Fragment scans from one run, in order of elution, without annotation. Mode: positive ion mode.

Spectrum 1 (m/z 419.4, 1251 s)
mass = { 172.0, 267.3, 286.2, 291.0, 303.0, 304.4, 329.0, 346.5, 350.9, 359.1, 360.8, 361.7, 373.3, 375.1, 383.4, 387.2, 388.7, 389.9, 401.2, 402.0, 404.0, 411.7 };
abundance = { 11, 8, 9, 7, 7, 13, 8, 10, 7, 16, 9, 11, 9, 7, 9, 21, 52, 100, 59, 12, 13, 7 };

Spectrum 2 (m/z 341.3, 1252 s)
mass = { 123.0, 137.0, 163.9, 209.1, 211.1, 253.1, 265.2, 267.2, 281.2, 283.2, 291.3, 293.2, 294.4, 295.2, 304.1, 305.2, 308.2, 309.2, 310.1, 311.2, 322.2, 323.3 };
abundance = { 43, 48, 23, 20, 61, 54, 16, 27, 26, 14, 15, 26, 16, 36, 30, 45, 17, 99, 17, 15, 16, 100 };

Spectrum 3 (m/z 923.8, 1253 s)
mass = { 343.2, 597.4, 722.9, 743.6, 759.6, 761.4, 776.6, 777.6, 778.6, 786.5, 839.0, 855.0, 863.7, 865.3, 876.9, 877.7, 891.4, 905.6, 906.5, 907.4, 912.6, 923.6 };
abundance = { 8, 8, 4, 3, 4, 4, 4, 6, 3, 5, 6, 8, 15, 4, 5, 5, 4, 100, 33, 3, 7, 7 };

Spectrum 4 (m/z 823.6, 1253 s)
mass = { 495.5, 639.5, 643.6, 644.6, 645.3, 657.5, 661.2, 703.6, 705.6, 717.4, 733.6, 734.7, 763.6, 765.5, 777.4, 805.5 };
abundance = { 7, 5, 100, 19, 8, 31, 13, 10, 3, 47, 15, 4, 15, 3, 15, 12 };

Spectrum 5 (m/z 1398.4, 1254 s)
mass = { 990.9, 1016.4, 1054.9, 1136.0, 1261.6, 1281.5, 1301.5, 1307.1, 1318.5, 1338.0, 1348.3, 1362.9, 1367.2, 1373.1, 1374.3, 1377.3, 1379.6, 1380.4, 1383.0, 1385.5, 1388.7, 1392.2 };
abundance = { 35, 59, 24, 34, 7, 10, 31, 8, 33, 8, 17, 52, 16, 54, 58, 53, 13, 100, 57, 20, 21, 80 };

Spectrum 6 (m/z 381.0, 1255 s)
mass = { 233.1, 235.1, 251.2, 263.3, 265.1, 279.2, 281.2, 289.2, 292.6, 293.3, 307.2, 319.2, 320.2, 321.2, 322.6, 323.3, 335.2, 336.7, 337.3, 349.3, 362.5, 363.3 };
abundance = { 21, 13, 17, 13, 17, 15, 13, 21, 12, 42, 60, 14, 24, 64, 26, 27, 14, 14, 20, 44, 100, 75 };

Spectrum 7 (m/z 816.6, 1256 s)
mass = { 244.1, 268.1, 286.1, 304.2, 698.6, 702.5, 726.5, 738.6, 755.7, 756.6, 757.7, 798.6, 799.5 };
abundance = { 6, 4, 35, 26, 9, 7, 4, 9, 8, 100, 10, 16, 4 };

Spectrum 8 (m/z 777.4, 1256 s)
mass = { 569.4, 574.9, 577.5, 583.6, 600.7, 627.6, 636.5, 657.3, 659.8, 661.1, 716.3, 717.4, 718.6, 719.2, 719.8, 725.1, 730.5, 740.9, 744.6, 745.4, 758.5, 759.6 };
abundance = { 7, 7, 10, 5, 6, 7, 10, 9, 7, 8, 19, 100, 9, 5, 9, 6, 6, 5, 10, 10, 38, 35 };

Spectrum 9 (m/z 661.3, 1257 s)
mass = { 378.9, 379.6, 396.3, 397.3, 415.4, 433.5, 451.3, 493.3, 511.3, 524.3, 528.7, 543.4, 583.4, 592.8, 600.5, 601.5, 616.6, 628.9, 630.9, 642.7, 643.6, 652.4 };
abundance = { 9, 18, 11, 26, 12, 17, 31, 19, 48, 15, 15, 10, 17, 9, 12, 87, 15, 9, 9, 56, 100, 14 };

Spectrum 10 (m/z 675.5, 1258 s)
mass = { 494.8, 525.5, 526.5, 541.4, 542.5, 543.4, 544.5, 559.4, 560.3, 585.5, 601.4, 611.4, 615.1, 615.7, 643.6, 645.4, 646.6, 656.7, 657.5, 658.5, 660.0, 675.5 };
abundance = { 4, 18, 5, 10, 6, 17, 4, 90, 30, 4, 5, 4, 10, 5, 6, 10, 4, 19, 32, 5, 6, 100 };

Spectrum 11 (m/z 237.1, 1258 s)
mass = { 82.8, 175.1, 177.0, 179.0, 180.1, 191.1, 193.1, 205.1, 207.1, 209.1, 218.0, 219.0 };
abundance = { 4, 4, 23, 9, 3, 100, 47, 7, 15, 3, 3, 73 };

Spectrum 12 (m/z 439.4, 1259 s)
mass = { 209.1, 251.1, 265.1, 267.3, 309.2, 323.2, 325.4, 351.2, 365.2, 369.2, 371.1, 379.2, 381.2, 393.2, 395.4, 402.4, 403.4, 407.3, 409.9, 421.3, 422.2, 430.0 };
abundance = { 10, 19, 10, 11, 14, 6, 7, 20, 18, 20, 23, 61, 36, 13, 9, 17, 6, 26, 100, 41, 12, 14 };

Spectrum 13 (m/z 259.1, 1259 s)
mass = { 133.0, 161.0, 169.0, 189.0, 195.0, 198.9, 201.0, 203.0, 213.3, 215.1, 216.9, 224.6, 226.1, 227.1, 230.9, 238.6, 240.2, 241.1, 242.0, 244.4, 245.9, 259.1 };
abundance = { 10, 8, 7, 15, 7, 10, 22, 30, 18, 82, 10, 10, 20, 100, 13, 35, 13, 67, 7, 13, 13, 9 };

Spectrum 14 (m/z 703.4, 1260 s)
mass = { 359.4, 415.5, 433.4, 451.3, 475.4, 493.3, 583.5, 585.5, 625.5, 642.5, 643.5, 685.6 };
abundance = { 3, 4, 20, 15, 4, 11, 4, 4, 3, 13, 100, 6 };

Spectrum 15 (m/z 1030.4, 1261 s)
mass = { 603.7, 847.6, 848.7, 849.4, 866.6, 867.6, 868.5, 874.4, 894.2, 934.5, 951.7, 969.4, 974.8, 995.3, 1010.4, 1011.6, 1012.5, 1013.4, 1016.9, 1018.2, 1020.8, 1030.5 };
abundance = { 20, 21, 55, 47, 49, 100, 25, 53, 22, 35, 27, 23, 35, 21, 28, 33, 81, 25, 19, 32, 38, 18 };

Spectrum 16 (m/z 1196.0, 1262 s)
mass = { 725.8, 755.3, 763.8, 949.1, 974.8, 1004.6, 1054.3, 1056.4, 1127.0, 1142.1, 1161.3, 1165.9, 1167.5, 1169.4, 1174.9, 1176.2, 1178.9, 1180.5, 1183.2, 1184.6, 1187.9, 1190.6 };
abundance = { 15, 17, 15, 18, 20, 17, 25, 20, 21, 25, 21, 43, 26, 17, 42, 26, 100, 62, 19, 16, 34, 32 };

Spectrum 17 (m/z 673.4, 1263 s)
mass = { 427.4, 523.3, 541.4, 583.5, 599.6, 600.5, 601.5, 604.9, 612.3, 615.4, 625.7, 627.1, 627.7, 628.5, 629.6, 643.7, 654.4, 655.4, 656.5, 658.4, 663.7, 673.6 };
abundance = { 8, 19, 18, 16, 15, 13, 13, 17, 13, 14, 14, 10, 14, 16, 12, 20, 18, 100, 17, 10, 8, 16 };

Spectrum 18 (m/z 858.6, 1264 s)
mass = { 328.2, 346.2, 726.7, 744.6, 745.6, 779.8, 790.1, 796.9, 797.8, 798.6, 799.7, 812.0, 839.8, 840.7 };
abundance = { 18, 18, 11, 4, 4, 4, 4, 7, 100, 82, 19, 3, 8, 12 };

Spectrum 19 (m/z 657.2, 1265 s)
mass = { 365.4, 428.6, 464.6, 508.6, 525.5, 583.4, 588.9, 596.4, 597.5, 598.5, 599.3, 609.6, 611.4, 612.6, 624.5, 626.3, 627.6, 628.4, 638.5, 639.5, 647.7, 657.5 };
abundance = { 15, 15, 15, 13, 21, 14, 31, 33, 27, 44, 45, 17, 15, 26, 27, 22, 34, 22, 73, 59, 14, 100 };

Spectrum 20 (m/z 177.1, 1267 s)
mass = { 88.8, 92.9, 107.1, 108.9, 117.0, 118.9, 121.0, 130.9, 133.1, 135.0, 145.0, 146.9, 148.5, 149.2, 150.4, 155.7, 159.0, 163.0, 177.0 };
abundance = { 10, 5, 6, 3, 11, 5, 17, 50, 15, 16, 100, 8, 16, 19, 4, 6, 80, 3, 10 };

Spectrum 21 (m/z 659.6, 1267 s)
mass = { 309.2, 449.4, 467.5, 509.4, 523.3, 527.5, 569.5, 591.5, 599.4, 601.5, 612.6, 616.5, 623.5, 627.0, 629.5, 630.5, 639.5, 641.4, 642.4, 645.2, 650.1, 659.4 };
abundance = { 5, 8, 10, 4, 7, 14, 5, 7, 36, 7, 5, 5, 5, 8, 11, 5, 6, 52, 25, 10, 5, 100 };

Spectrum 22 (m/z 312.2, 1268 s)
mass = { 139.0, 202.0, 229.6, 237.2, 238.1, 251.2, 252.0, 253.2, 254.1, 255.2, 256.4, 263.3, 267.3, 271.1, 276.0, 279.2, 280.1, 289.9, 293.3, 294.2, 304.4, 312.2 };
abundance = { 24, 26, 23, 38, 45, 46, 30, 99, 25, 39, 22, 21, 41, 35, 31, 38, 72, 37, 90, 100, 21, 33 };

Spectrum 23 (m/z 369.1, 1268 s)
mass = { 122.9, 197.0, 223.2, 237.1, 251.1, 255.1, 281.2, 286.1, 295.1, 304.2, 309.3, 311.1, 323.4, 326.8, 327.5, 332.8, 336.2, 337.2, 350.5, 351.4, 359.8, 360.7 };
abundance = { 25, 24, 30, 30, 28, 40, 41, 77, 27, 97, 74, 81, 23, 46, 29, 42, 31, 100, 46, 43, 31, 48 };

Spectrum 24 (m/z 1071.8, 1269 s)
mass = { 794.0, 840.1, 864.2, 890.7, 914.2, 916.1, 926.1, 945.7, 985.3, 1000.8, 1010.7, 1013.8, 1020.6, 1025.2, 1030.6, 1035.4, 1043.6, 1051.0, 1051.7, 1053.8, 1061.2, 1065.0 };
abundance = { 34, 27, 53, 20, 19, 25, 21, 40, 22, 60, 21, 21, 34, 100, 44, 25, 30, 81, 39, 38, 33, 22 };

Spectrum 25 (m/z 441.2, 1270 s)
mass = { 197.1, 251.0, 268.5, 283.3, 311.2, 319.5, 349.2, 351.2, 353.0, 365.3, 367.3, 373.2, 380.4, 381.4, 383.2, 405.2, 408.5, 409.2, 411.0, 422.4, 423.4, 432.1 };
abundance = { 9, 8, 7, 7, 12, 7, 7, 12, 17, 8, 21, 12, 8, 26, 14, 10, 15, 23, 100, 10, 38, 7 };

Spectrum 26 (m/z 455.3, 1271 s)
mass = { 252.9, 279.1, 293.1, 311.2, 322.7, 325.3, 367.3, 381.3, 387.0, 389.7, 395.3, 396.7, 409.2, 422.2, 423.3, 424.7, 425.9, 432.4, 436.4, 437.3, 446.1, 446.9 };
abundance = { 21, 24, 19, 22, 20, 25, 33, 35, 25, 21, 35, 22, 36, 19, 87, 44, 23, 23, 21, 100, 34, 22 };

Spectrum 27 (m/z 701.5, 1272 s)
mass = { 543.4, 544.5, 569.0, 569.6, 583.5, 585.4, 586.4, 623.5, 632.8, 640.8, 641.5, 642.5, 643.3, 666.8, 669.1, 682.4, 683.5, 684.5, 701.5 };
abundance = { 88, 19, 4, 8, 7, 14, 4, 11, 3, 10, 100, 22, 6, 4, 5, 5, 34, 8, 18 };

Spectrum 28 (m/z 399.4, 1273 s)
mass = { 255.3, 286.2, 307.1, 311.1, 325.3, 338.9, 341.3, 353.4, 359.9, 360.9, 363.4, 367.2, 368.9, 369.9, 381.1, 382.2, 389.9 };
abundance = { 3, 3, 4, 5, 4, 4, 7, 4, 3, 8, 8, 14, 15, 100, 18, 5, 4 };

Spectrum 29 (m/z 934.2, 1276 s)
mass = { 639.5, 797.5, 816.3, 820.3, 860.7, 865.6, 871.3, 872.4, 873.7, 874.7, 876.8, 889.3, 892.0, 902.6, 904.9, 906.2, 909.3, 910.2, 912.6, 914.4, 915.4, 916.6 };
abundance = { 21, 32, 24, 21, 23, 57, 42, 26, 57, 47, 21, 78, 20, 36, 97, 30, 20, 46, 51, 20, 59, 100 };

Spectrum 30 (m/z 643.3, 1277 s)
mass = { 250.4, 279.8, 415.0, 423.3, 433.3, 493.5, 495.3, 575.0, 583.4, 584.5, 590.4, 596.9, 606.3, 612.7, 613.4, 624.5, 625.4, 626.6, 627.4, 633.5, 636.7, 643.5 };
abundance = { 16, 14, 14, 15, 20, 22, 14, 33, 100, 67, 16, 28, 19, 18, 21, 55, 38, 31, 16, 38, 15, 43 };

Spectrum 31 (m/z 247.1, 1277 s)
mass = { 111.1, 135.0, 148.9, 158.9, 161.0, 163.1, 165.1, 186.9, 188.7, 191.0, 201.1, 202.1, 203.1, 205.1, 211.1, 214.4, 215.1, 216.7, 218.9, 228.3, 229.2, 232.1 };
abundance = { 5, 19, 15, 6, 6, 18, 7, 36, 10, 25, 100, 10, 23, 8, 11, 10, 81, 23, 29, 15, 52, 22 };

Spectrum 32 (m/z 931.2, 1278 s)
mass = { 659.6, 753.5, 771.3, 794.7, 810.9, 841.5, 862.7, 870.8, 871.7, 884.8, 890.5, 892.1, 894.5, 895.3, 901.1, 907.0, 912.5, 913.4, 916.2, 918.1, 918.8, 920.6 };
abundance = { 18, 54, 31, 37, 29, 36, 46, 50, 25, 69, 31, 42, 38, 51, 37, 18, 66, 100, 60, 41, 31, 41 };

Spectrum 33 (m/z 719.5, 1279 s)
mass = { 602.5, 657.4, 658.5, 659.5, 660.6, 661.4, 701.5, 702.5 };
abundance = { 3, 5, 58, 41, 4, 4, 100, 6 };

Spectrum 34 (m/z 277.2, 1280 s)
mass = { 96.9, 151.0, 203.1, 208.8, 217.0, 219.2, 235.2, 244.9, 258.4, 259.3 };
abundance = { 5, 3, 8, 5, 3, 100, 58, 8, 4, 19 };

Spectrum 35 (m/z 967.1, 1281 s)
mass = { 575.4, 805.4, 816.7, 849.7, 867.5, 878.9, 882.2, 898.1, 898.8, 906.0, 907.0, 907.7, 914.3, 920.4, 940.6, 941.2, 943.5, 948.7, 950.3, 956.5, 957.2, 966.9 };
abundance = { 32, 60, 31, 39, 59, 47, 29, 39, 59, 29, 76, 44, 86, 51, 40, 49, 44, 41, 58, 79, 100, 69 };

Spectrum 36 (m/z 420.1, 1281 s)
mass = { 137.0, 154.0, 172.1, 181.2, 233.0, 235.2, 244.1, 251.1, 286.1, 287.3, 331.3, 359.2, 361.2, 375.0, 387.3, 388.3, 390.2, 398.6, 401.3, 402.5, 410.6, 411.3 };
abundance = { 35, 25, 76, 15, 21, 18, 22, 31, 100, 15, 15, 17, 42, 42, 46, 27, 78, 25, 69, 29, 38, 15 };

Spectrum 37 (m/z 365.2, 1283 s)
mass = { 181.1, 185.0, 203.0, 208.9, 211.3, 233.2, 245.1, 251.3, 263.1, 266.3, 277.2, 291.2, 293.2, 297.1, 305.3, 307.2, 319.1, 333.2, 337.3, 346.2, 347.3, 355.5 };
abundance = { 6, 57, 100, 9, 8, 8, 8, 12, 6, 8, 16, 17, 12, 13, 61, 67, 13, 26, 8, 9, 84, 10 };

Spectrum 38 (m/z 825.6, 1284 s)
mass = { 497.5, 645.6, 646.6, 663.4, 735.7, 748.5, 807.7 };
abundance = { 11, 100, 21, 5, 10, 3, 4 };

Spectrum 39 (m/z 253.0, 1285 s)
mass = { 123.0, 182.2, 193.0, 195.1, 196.1, 197.1, 211.3, 220.2, 221.2, 225.1, 234.0, 235.1, 238.0 };
abundance = { 5, 3, 4, 12, 4, 4, 5, 6, 11, 6, 5, 19, 100 };

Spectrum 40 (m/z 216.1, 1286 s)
mass = { 85.9, 106.9, 120.1, 132.0, 134.1, 138.0, 160.0, 161.0, 171.0, 172.0, 173.1, 175.9, 182.6, 184.1, 186.9, 187.9, 188.9, 197.1, 198.0, 199.1, 214.0, 216.1 };
abundance = { 1, 1, 1, 8, 1, 1, 19, 1, 1, 1, 2, 6, 1, 1, 20, 7, 1, 1, 3, 1, 2, 100 };

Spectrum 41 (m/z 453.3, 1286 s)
mass = { 251.1, 267.2, 295.3, 319.3, 327.1, 335.4, 337.2, 351.1, 362.3, 365.3, 379.3, 380.4, 393.2, 395.3, 407.4, 417.3, 421.3, 423.0, 430.1, 434.6, 435.4, 444.5 };
abundance = { 14, 20, 16, 16, 14, 13, 28, 12, 13, 30, 27, 13, 47, 21, 22, 14, 87, 21, 27, 57, 100, 19 };

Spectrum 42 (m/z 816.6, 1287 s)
mass = { 286.2, 304.2, 658.5, 726.6, 737.6, 738.7, 754.6, 755.6, 756.6, 757.9, 797.8, 798.6, 799.6 };
abundance = { 14, 11, 4, 3, 3, 8, 13, 100, 99, 4, 13, 31, 5 };

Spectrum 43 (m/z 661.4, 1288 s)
mass = { 415.6, 432.5, 433.4, 451.2, 493.3, 510.4, 511.3, 524.7, 528.5, 547.3, 570.3, 583.5, 592.9, 601.5, 602.8, 615.0, 631.3, 638.4, 642.4, 643.5, 644.6, 661.5 };
abundance = { 10, 5, 16, 18, 7, 4, 3, 3, 6, 4, 3, 3, 3, 100, 6, 6, 4, 3, 23, 15, 4, 12 };

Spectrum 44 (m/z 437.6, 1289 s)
mass = { 307.2, 311.2, 349.3, 363.4, 369.2, 377.3, 379.3, 391.4, 405.3, 407.5, 419.3, 427.9, 428.8, 429.5, 437.3 };
abundance = { 3, 3, 6, 5, 3, 11, 4, 3, 7, 4, 15, 8, 100, 19, 18 };

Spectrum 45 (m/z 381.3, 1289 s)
mass = { 179.1, 209.0, 219.3, 223.1, 233.1, 249.3, 265.1, 279.3, 293.3, 307.3, 313.0, 320.7, 321.3, 323.1, 335.1, 345.1, 349.2, 358.6, 360.1, 362.6, 363.3, 364.2 };
abundance = { 15, 22, 14, 28, 11, 10, 11, 14, 40, 20, 18, 10, 49, 43, 19, 16, 88, 13, 24, 10, 100, 14 };

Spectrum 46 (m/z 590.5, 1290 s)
mass = { 265.2, 274.3, 285.3, 301.2, 309.3, 311.2, 319.1, 320.0, 402.2, 437.9, 474.4, 521.0, 547.2, 549.9, 552.3, 554.2, 558.4, 559.3, 568.4, 572.3, 573.2, 581.7 };
abundance = { 45, 37, 40, 53, 42, 38, 38, 39, 54, 48, 45, 36, 44, 49, 75, 71, 100, 57, 54, 50, 43, 51 };

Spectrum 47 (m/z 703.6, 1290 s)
mass = { 571.5, 585.4, 607.4, 625.5, 643.4, 644.5, 685.5 };
abundance = { 4, 6, 6, 8, 100, 14, 10 };

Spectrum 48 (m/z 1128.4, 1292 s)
mass = { 511.1, 765.4, 870.6, 951.5, 964.2, 968.5, 1060.8, 1067.8, 1070.4, 1082.3, 1085.3, 1096.3, 1098.2, 1102.1, 1105.7, 1107.3, 1111.5, 1113.3, 1113.9, 1114.8, 1116.9, 1126.0 };
abundance = { 14, 20, 44, 20, 21, 18, 27, 26, 15, 21, 17, 26, 18, 30, 43, 41, 92, 72, 25, 28, 100, 43 };

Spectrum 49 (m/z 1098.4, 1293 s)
mass = { 411.5, 562.1, 621.1, 723.8, 811.8, 976.1, 992.6, 1029.6, 1030.8, 1051.1, 1053.9, 1061.6, 1064.2, 1066.5, 1069.4, 1075.4, 1079.6, 1081.2, 1082.7, 1083.8, 1087.0, 1089.1 };
abundance = { 33, 42, 23, 25, 38, 31, 30, 38, 22, 37, 57, 32, 100, 59, 24, 28, 37, 75, 28, 50, 83, 37 };

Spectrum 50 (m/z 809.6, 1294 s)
mass = { 497.4, 498.5, 629.5, 630.5, 647.6, 790.5, 791.5 };
abundance = { 13, 3, 100, 23, 12, 4, 6 };

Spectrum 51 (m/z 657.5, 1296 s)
mass = { 507.5, 523.4, 525.4, 541.3, 542.3, 566.8, 569.3, 589.1, 596.6, 597.5, 598.6, 599.3, 609.6, 627.4, 628.6, 630.7, 638.9, 639.6, 640.5, 642.4, 648.8, 657.4 };
abundance = { 14, 7, 11, 27, 9, 7, 7, 7, 15, 30, 16, 17, 8, 11, 23, 10, 18, 35, 8, 10, 7, 100 };

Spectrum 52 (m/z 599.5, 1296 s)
mass = { 298.6, 367.3, 383.2, 409.3, 421.5, 425.4, 449.4, 464.8, 481.0, 485.6, 513.3, 529.8, 530.9, 553.1, 554.3, 555.4, 563.4, 567.4, 571.3, 580.4, 581.5, 582.3 };
abundance = { 53, 25, 25, 43, 28, 30, 93, 33, 57, 29, 28, 31, 30, 24, 23, 24, 25, 93, 29, 35, 100, 32 };

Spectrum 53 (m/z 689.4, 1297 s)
mass = { 329.8, 509.3, 527.5, 546.7, 573.4, 574.5, 599.8, 600.5, 604.3, 620.8, 628.7, 629.6, 642.7, 643.7, 645.7, 653.4, 656.6, 657.5, 659.5, 670.5, 671.6, 689.6 };
abundance = { 24, 29, 26, 15, 100, 26, 18, 19, 37, 35, 37, 19, 21, 17, 33, 18, 14, 25, 23, 48, 61, 15 };

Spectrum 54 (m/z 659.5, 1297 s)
mass = { 270.8, 449.1, 467.2, 508.5, 509.5, 525.5, 542.4, 543.4, 586.6, 587.6, 591.0, 598.5, 599.5, 601.5, 628.3, 629.4, 630.5, 640.5, 641.5, 642.6, 649.9, 659.6 };
abundance = { 13, 16, 13, 16, 13, 14, 30, 21, 17, 37, 12, 45, 29, 22, 18, 25, 16, 30, 100, 35, 17, 56 };

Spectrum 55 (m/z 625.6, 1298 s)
mass = { 265.0, 339.1, 374.5, 379.5, 397.1, 475.3, 503.4, 535.2, 537.2, 539.6, 551.5, 565.4, 567.0, 575.9, 593.4, 594.4, 595.1, 605.1, 607.4, 610.6, 616.2, 625.6 };
abundance = { 58, 27, 29, 52, 37, 65, 31, 48, 29, 31, 50, 26, 48, 32, 46, 52, 29, 34, 79, 32, 100, 39 };

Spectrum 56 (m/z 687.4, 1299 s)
mass = { 439.5, 507.4, 526.8, 585.5, 599.5, 601.6, 603.6, 611.4, 615.4, 624.6, 627.6, 628.7, 641.5, 651.5, 655.3, 656.9, 657.5, 659.5, 668.4, 669.5, 670.6, 673.5 };
abundance = { 10, 11, 10, 10, 30, 29, 34, 15, 22, 11, 53, 10, 31, 10, 21, 24, 11, 16, 15, 100, 14, 15 };

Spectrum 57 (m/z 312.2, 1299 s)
mass = { 144.0, 172.0, 183.1, 197.2, 202.0, 213.3, 236.9, 240.9, 253.2, 254.1, 255.0, 264.0, 266.2, 268.3, 279.2, 280.2, 281.7, 282.7, 293.3, 294.2, 295.1, 312.4 };
abundance = { 57, 19, 25, 24, 21, 19, 34, 20, 87, 20, 20, 27, 26, 23, 96, 91, 20, 41, 100, 76, 21, 20 };

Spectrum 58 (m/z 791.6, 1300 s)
mass = { 287.3, 509.4, 510.4, 527.5, 528.6, 589.6, 659.6, 660.6, 663.6, 675.5, 676.4, 680.5, 681.5, 730.7, 731.5, 733.5, 747.6, 761.7, 772.5, 773.6, 774.6, 791.6 };
abundance = { 8, 21, 6, 63, 18, 10, 69, 19, 8, 100, 33, 11, 6, 8, 8, 7, 7, 8, 30, 30, 7, 46 };

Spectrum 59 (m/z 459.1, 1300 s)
mass = { 177.4, 255.2, 269.1, 270.3, 327.2, 343.6, 385.2, 390.2, 391.0, 391.9, 398.9, 401.2, 413.0, 426.2, 427.4, 428.6, 440.4, 441.3, 450.0, 451.0 };
abundance = { 3, 4, 5, 4, 6, 3, 6, 6, 9, 4, 10, 4, 4, 4, 9, 12, 12, 12, 100, 6 };

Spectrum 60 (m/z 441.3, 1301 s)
mass = { 172.0, 197.0, 211.0, 223.1, 241.0, 253.1, 267.2, 295.2, 311.2, 328.2, 353.3, 367.3, 369.2, 372.8, 381.3, 383.2, 395.6, 409.4, 411.0, 422.5, 423.3, 431.5 };
abundance = { 5, 23, 15, 8, 45, 13, 32, 53, 5, 5, 7, 8, 100, 8, 7, 7, 6, 14, 11, 6, 21, 18 };

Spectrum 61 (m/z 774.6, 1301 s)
mass = { 286.2, 304.2, 305.3, 435.4, 453.5, 641.4, 658.7, 684.5, 685.7, 713.5, 714.5, 715.5, 716.6, 727.9, 738.7, 742.3, 752.9, 755.6, 756.6, 757.7, 760.2, 774.5 };
abundance = { 100, 83, 6, 12, 18, 8, 9, 42, 15, 15, 23, 27, 6, 9, 8, 6, 7, 24, 39, 16, 6, 7 };

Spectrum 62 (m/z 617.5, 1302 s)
mass = { 309.2, 333.3, 340.7, 345.0, 347.3, 357.2, 395.4, 431.2, 449.4, 473.5, 481.1, 485.6, 487.6, 527.3, 549.2, 556.3, 557.6, 581.2, 585.6, 588.2, 599.4, 600.7 };
abundance = { 15, 11, 13, 12, 12, 12, 11, 15, 35, 11, 17, 31, 12, 30, 11, 12, 15, 35, 22, 17, 100, 49 };

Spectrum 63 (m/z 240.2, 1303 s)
mass = { 71.0, 80.9, 82.9, 85.0, 95.0, 97.0, 98.8, 109.0, 123.0, 165.1, 183.0, 207.1, 208.1, 212.2, 221.1, 222.1, 240.3 };
abundance = { 4, 24, 18, 10, 73, 6, 3, 100, 19, 10, 98, 4, 4, 3, 4, 5, 39 };

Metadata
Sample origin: Actaea racemosa
Mass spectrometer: LTQ XL
Material: commercial supplement
Data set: Analysis of botanicals and botanical supplements by LC-MS/MS-based molecular networking: approaches for annotating plant metabolites and authentication
